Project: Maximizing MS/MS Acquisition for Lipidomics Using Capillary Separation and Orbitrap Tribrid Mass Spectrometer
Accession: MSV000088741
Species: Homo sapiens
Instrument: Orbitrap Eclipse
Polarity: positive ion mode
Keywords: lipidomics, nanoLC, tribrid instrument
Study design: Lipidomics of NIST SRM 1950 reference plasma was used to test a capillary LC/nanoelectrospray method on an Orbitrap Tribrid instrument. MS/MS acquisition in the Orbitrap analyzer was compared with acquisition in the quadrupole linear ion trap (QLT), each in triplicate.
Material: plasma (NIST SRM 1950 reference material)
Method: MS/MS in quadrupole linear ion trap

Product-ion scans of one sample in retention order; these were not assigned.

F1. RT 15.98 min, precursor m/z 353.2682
81.0250 34
95.0050 39
109.1291 32
121.1070 25
135.0730 30
149.0590 27
159.0920 16
173.1070 18
243.2700 27
261.2050 100

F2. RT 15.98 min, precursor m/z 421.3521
56.9871 65
70.9921 56
84.9881 36
89.0751 100
133.0571 72
177.0380 16
239.1520 20
253.0270 15
309.1260 30
365.1151 38

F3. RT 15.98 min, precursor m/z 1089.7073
86.1051 4
184.0110 100
478.2841 6
496.3900 23
594.4180 20

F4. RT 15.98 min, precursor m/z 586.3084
86.1000 6
104.0210 70
184.0680 11
437.2111 5
459.2891 100
518.4510 57

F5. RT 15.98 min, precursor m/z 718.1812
122.9460 6
133.1040 6
161.0341 11
178.1780 21
184.0520 22
196.0970 100
204.0910 13
205.0891 7
222.0851 61
240.1510 23

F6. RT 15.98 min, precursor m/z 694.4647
165.0661 35
168.9880 50
184.0380 100
256.9350 19
439.2100 46
440.0860 32
565.3040 52
566.3400 97
606.2760 18
621.4661 19

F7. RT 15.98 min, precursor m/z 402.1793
98.9891 100
100.0711 36
167.0190 23
220.9620 23
222.0060 31
225.0461 47
226.0790 72
239.0060 35
240.0280 59
296.0520 47

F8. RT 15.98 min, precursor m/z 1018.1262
86.0320 9
104.0800 47
184.0590 100
378.8371 4
478.2370 11
478.7661 4
496.3590 35
522.4180 8
673.3340 5

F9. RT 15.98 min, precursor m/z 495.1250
85.9630 6
87.0200 24
100.0350 4
106.1210 83
126.0160 11
182.1780 7
240.2060 4
258.1470 44
313.3100 100
419.2600 12

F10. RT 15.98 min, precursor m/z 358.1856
54.9580 7
57.0081 7
68.9450 6
81.0050 8
97.0891 7
99.0340 100
100.0431 42
121.1620 8
270.2020 21
341.1550 16

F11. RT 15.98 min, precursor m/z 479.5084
86.0751 100
87.0591 38
104.0360 24
124.9230 15
163.0860 18
163.9590 11
184.0461 16
339.2971 46
420.3000 20
421.3150 83

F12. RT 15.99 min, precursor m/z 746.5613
71.0780 12
84.9970 14
87.0000 6
89.0380 94
107.1151 6
133.0960 72
154.8820 6
175.0440 13
177.1700 26
184.1550 100
